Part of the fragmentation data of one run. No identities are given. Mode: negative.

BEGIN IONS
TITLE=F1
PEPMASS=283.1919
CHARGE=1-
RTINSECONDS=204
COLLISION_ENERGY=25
105.0703 44
122.0115 41
145.9437 42
181.8057 37
283.1937 100
END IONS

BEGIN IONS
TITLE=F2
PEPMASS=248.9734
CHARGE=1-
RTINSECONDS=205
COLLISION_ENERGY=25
112.9845 1
248.9732 100
END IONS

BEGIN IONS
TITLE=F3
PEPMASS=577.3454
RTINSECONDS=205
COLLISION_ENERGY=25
82.0736 77
209.1374 81
277.1224 90
382.3896 97
389.3294 92
472.0012 98
531.9614 100
END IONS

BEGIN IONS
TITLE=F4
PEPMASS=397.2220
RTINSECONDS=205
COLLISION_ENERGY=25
100.0851 7
105.9913 7
122.9282 7
146.9225 26
179.0980 8
192.9287 24
226.1445 9
373.9597 7
397.2216 100
END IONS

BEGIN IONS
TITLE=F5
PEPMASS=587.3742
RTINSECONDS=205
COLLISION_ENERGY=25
169.9375 43
277.1223 100
338.1630 51
387.7207 53
END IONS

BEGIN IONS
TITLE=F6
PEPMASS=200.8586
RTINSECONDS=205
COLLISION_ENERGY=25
75.0067 10
99.9240 14
139.1118 26
156.8933 8
178.0881 6
183.1023 9
200.8587 100
END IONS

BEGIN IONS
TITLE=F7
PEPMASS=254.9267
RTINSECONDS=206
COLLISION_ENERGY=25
128.0338 9
186.9397 100
END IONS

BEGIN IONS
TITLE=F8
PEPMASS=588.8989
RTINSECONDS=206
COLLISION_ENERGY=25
96.9003 33
112.9837 53
578.1915 100
578.2689 37
END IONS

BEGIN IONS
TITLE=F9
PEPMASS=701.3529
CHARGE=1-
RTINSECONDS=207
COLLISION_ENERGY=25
82.4715 38
87.1232 36
97.4764 45
115.9191 100
139.3391 35
158.9746 86
END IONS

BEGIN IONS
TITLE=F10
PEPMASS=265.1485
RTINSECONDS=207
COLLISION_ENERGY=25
94.9832 12
109.9785 11
134.9954 10
171.9169 9
178.1524 13
265.1479 100
END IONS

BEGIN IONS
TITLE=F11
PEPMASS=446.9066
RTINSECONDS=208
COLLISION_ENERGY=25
75.3558 11
97.4768 19
121.2248 13
174.9552 100
242.9432 34
410.6751 14
END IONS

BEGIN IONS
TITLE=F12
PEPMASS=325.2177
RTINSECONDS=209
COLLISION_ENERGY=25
101.1157 19
174.9568 22
184.1440 23
279.8574 30
325.2178 100
END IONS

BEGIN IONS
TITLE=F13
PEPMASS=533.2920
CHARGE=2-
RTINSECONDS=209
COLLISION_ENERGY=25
78.3988 15
79.1521 18
97.6957 15
157.0302 15
297.6931 15
323.9880 17
465.3041 100
533.2946 18
621.2508 21
788.4484 17
END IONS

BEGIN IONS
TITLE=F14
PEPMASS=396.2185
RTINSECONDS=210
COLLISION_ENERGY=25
82.0907 2
119.0378 2
146.9221 2
147.9678 2
191.9462 3
322.6675 2
396.2184 100
END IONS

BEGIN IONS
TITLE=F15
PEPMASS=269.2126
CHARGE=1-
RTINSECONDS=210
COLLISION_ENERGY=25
97.4736 8
97.4795 22
102.6333 7
114.2570 6
125.8134 7
269.2126 100
END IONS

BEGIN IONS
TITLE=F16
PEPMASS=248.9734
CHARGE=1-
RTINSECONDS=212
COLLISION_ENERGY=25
112.9844 1
248.9732 100
END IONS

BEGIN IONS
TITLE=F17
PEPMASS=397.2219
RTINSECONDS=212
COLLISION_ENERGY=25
89.9850 10
146.9225 30
192.9286 24
303.7064 11
397.2222 100
END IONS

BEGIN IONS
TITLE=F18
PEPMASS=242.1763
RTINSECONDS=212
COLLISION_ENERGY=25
96.0790 17
146.9604 38
174.9549 98
242.1761 100
END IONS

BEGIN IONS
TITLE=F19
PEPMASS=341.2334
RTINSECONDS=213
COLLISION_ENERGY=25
75.0068 35
79.0166 23
84.9643 25
100.9323 28
115.9193 53
158.9744 49
222.1243 24
222.8406 63
297.2433 100
341.2328 40
END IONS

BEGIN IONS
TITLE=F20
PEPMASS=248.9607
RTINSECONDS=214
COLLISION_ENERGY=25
112.9843 100
END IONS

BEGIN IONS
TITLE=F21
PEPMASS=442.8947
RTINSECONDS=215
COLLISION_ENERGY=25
76.8594 43
85.3863 49
97.4764 55
102.9552 100
121.6531 47
168.4968 51
252.3944 64
END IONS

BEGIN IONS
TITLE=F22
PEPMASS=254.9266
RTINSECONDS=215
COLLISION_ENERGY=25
184.1131 12
186.9403 100
END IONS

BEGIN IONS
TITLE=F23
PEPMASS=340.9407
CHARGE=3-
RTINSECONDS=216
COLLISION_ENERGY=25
94.2689 43
97.4767 66
102.9795 31
109.5401 34
115.9197 82
158.9742 69
198.6507 37
210.3327 35
219.8337 43
222.8404 100
297.2426 93
END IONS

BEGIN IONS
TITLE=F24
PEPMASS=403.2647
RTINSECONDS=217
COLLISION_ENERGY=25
89.9324 9
91.9491 12
151.0323 10
403.2640 100
END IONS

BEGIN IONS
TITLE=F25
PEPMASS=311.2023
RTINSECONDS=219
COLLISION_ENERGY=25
146.9601 12
149.0967 13
174.9552 100
END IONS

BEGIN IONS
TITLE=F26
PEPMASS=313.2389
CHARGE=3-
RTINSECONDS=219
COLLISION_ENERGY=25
75.0066 75
97.4787 44
99.7612 26
114.9351 44
156.5682 26
166.0901 26
186.0235 25
245.4314 25
248.9719 29
313.2376 100
459.6356 25
578.2054 64
578.2934 60
865.5995 28
END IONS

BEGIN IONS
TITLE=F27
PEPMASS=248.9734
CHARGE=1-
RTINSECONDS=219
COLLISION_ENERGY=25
112.9844 1
248.9732 100
END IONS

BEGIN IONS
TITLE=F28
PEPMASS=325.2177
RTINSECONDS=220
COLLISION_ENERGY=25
97.4749 23
97.4805 30
146.4041 19
196.7064 18
279.8556 21
325.2162 100
END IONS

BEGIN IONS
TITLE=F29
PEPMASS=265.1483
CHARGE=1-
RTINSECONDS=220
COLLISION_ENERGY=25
96.9586 19
111.0646 15
219.8456 17
265.1477 100
END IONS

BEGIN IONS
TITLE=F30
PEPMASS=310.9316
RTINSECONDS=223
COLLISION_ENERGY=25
94.3319 6
97.4779 17
119.7219 6
146.9597 15
159.6997 7
174.9553 100
278.5009 7
END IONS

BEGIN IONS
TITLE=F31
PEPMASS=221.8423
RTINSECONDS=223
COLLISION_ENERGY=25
123.9005 16
161.8932 15
190.9480 13
221.8424 100
END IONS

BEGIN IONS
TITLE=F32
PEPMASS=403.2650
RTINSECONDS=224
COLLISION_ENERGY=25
97.4780 36
177.2866 17
195.5240 17
240.2029 17
375.6032 18
403.2641 100
END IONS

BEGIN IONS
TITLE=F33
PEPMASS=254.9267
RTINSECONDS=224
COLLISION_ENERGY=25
156.9948 19
186.9405 100
END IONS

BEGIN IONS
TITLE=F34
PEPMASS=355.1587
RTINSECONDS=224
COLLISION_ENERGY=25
150.9844 40
159.1918 48
349.2796 42
355.1581 100
END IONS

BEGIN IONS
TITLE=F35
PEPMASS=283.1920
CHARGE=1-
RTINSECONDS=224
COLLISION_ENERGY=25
246.2101 64
283.1938 100
END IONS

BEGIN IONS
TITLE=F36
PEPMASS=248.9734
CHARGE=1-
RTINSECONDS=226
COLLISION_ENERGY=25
112.9844 1
248.9731 100
END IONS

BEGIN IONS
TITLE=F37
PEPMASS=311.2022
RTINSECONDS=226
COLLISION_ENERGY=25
77.9848 7
100.0680 7
146.9605 10
149.0968 9
174.9553 100
307.8563 8
311.1982 55
END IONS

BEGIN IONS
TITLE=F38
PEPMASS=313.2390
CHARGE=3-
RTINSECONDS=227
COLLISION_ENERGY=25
75.0066 59
97.4778 80
100.4477 19
107.5205 20
114.9347 24
155.8925 17
171.9364 19
173.7973 19
183.8276 19
244.8938 23
248.9718 28
264.3669 20
313.2373 100
597.6566 21
659.1824 21
END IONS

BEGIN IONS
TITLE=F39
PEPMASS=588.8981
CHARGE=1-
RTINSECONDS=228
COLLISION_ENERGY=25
112.9845 100
304.9143 62
419.2082 64
426.2056 67
END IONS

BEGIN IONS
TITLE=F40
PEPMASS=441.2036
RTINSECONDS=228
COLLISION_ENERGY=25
83.6067 12
97.4798 19
157.0244 11
282.5940 12
304.9144 22
326.4939 12
441.2036 100
END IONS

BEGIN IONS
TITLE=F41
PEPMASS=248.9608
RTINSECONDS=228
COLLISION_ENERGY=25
112.9844 100
END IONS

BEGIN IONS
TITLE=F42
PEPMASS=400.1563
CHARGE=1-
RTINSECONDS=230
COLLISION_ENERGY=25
87.9440 17
99.9247 95
100.9320 59
115.9191 91
144.9227 36
341.8520 22
355.1578 100
END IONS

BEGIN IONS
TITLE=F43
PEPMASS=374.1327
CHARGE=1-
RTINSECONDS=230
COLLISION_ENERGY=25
99.9241 6
118.8985 9
120.8501 6
133.8408 5
135.9018 6
195.7962 4
338.1560 32
374.1323 100
END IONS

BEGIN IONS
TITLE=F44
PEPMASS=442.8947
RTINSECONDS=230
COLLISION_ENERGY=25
84.1793 30
91.3412 32
97.4374 27
102.9549 100
103.1322 29
112.9842 29
132.1858 31
END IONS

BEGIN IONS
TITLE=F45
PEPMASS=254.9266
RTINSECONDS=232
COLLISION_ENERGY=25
78.9571 11
186.9403 100
243.3016 7
254.9285 6
END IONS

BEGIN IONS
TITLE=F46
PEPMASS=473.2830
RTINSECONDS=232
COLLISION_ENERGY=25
78.5358 5
92.6283 5
97.4754 9
97.4806 8
102.6010 5
120.1203 4
135.6601 6
139.5211 5
298.4060 6
330.0109 6
473.2827 100
END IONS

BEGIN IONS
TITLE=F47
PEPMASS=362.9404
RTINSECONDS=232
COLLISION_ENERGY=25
136.0310 12
145.8668 13
150.0918 12
158.9768 100
226.9650 32
246.2643 15
282.2536 14
END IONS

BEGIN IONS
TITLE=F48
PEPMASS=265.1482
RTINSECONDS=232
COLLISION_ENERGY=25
115.0989 7
219.8461 8
251.0030 7
253.8548 7
265.1479 100
END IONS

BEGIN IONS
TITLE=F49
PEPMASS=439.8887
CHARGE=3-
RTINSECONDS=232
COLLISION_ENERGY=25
98.7166 26
137.7579 24
235.9258 100
315.7704 24
337.1667 25
347.5515 27
578.2458 65
578.3220 46
676.3127 27
END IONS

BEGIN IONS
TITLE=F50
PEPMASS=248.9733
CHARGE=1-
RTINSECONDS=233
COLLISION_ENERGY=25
112.9843 1
248.9731 100
END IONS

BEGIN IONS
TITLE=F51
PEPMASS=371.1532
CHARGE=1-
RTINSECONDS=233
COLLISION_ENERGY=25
115.9189 11
166.9240 15
171.1921 9
234.9137 13
339.1639 23
371.1530 100
END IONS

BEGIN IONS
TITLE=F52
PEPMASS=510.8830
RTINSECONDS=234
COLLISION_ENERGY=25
102.9550 100
178.0658 39
238.9328 67
461.4265 41
483.4784 47
485.9472 48
END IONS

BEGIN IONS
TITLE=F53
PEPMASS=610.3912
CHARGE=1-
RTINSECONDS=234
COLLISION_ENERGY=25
116.9270 15
123.0552 5
165.0913 5
308.0627 5
355.1586 100
373.3139 6
597.1285 5
END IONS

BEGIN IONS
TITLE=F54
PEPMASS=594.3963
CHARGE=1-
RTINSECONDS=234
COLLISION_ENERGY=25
75.0255 5
99.9242 8
114.9250 4
235.1884 4
255.2336 13
338.1562 71
594.3954 100
END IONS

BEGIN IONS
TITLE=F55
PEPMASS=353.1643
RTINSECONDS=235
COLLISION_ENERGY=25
97.9299 8
114.9327 26
148.9489 10
198.9363 6
285.7455 5
319.1058 5
353.1640 100
END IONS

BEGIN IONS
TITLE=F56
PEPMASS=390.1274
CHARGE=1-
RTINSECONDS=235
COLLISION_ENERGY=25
99.9240 33
242.9266 32
312.9229 31
355.1586 100
END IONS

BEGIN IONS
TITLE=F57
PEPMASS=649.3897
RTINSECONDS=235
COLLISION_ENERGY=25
205.1063 26
216.2367 27
229.1345 28
255.1134 100
293.3551 23
327.7989 26
521.8182 26
571.4097 29
578.1505 53
578.2424 72
610.5427 29
635.5781 25
END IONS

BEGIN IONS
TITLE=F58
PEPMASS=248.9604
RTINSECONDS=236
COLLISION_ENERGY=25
112.9844 100
END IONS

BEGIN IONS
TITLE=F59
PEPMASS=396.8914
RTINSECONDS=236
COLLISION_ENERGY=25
90.9312 31
114.1472 11
118.9823 11
146.9226 86
148.9377 12
192.9281 100
204.0311 12
260.8899 12
344.8262 11
END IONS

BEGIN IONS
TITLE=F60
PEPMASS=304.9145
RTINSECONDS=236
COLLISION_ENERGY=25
80.4981 5
97.4740 6
97.4795 10
138.2084 6
146.9601 22
174.9554 100
END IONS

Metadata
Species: Homo sapiens
MS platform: Thermo Q Exactive Orbitrap
This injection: a blank or control run
Medium: DMEM with 10% fetal bovine serum
Material: renal cancer cells
Genotype: control shRNA (shNC)
Method: negative ion mode
Strain: RCC4
Extract: methanol-chloroform lipid extraction
Dataset: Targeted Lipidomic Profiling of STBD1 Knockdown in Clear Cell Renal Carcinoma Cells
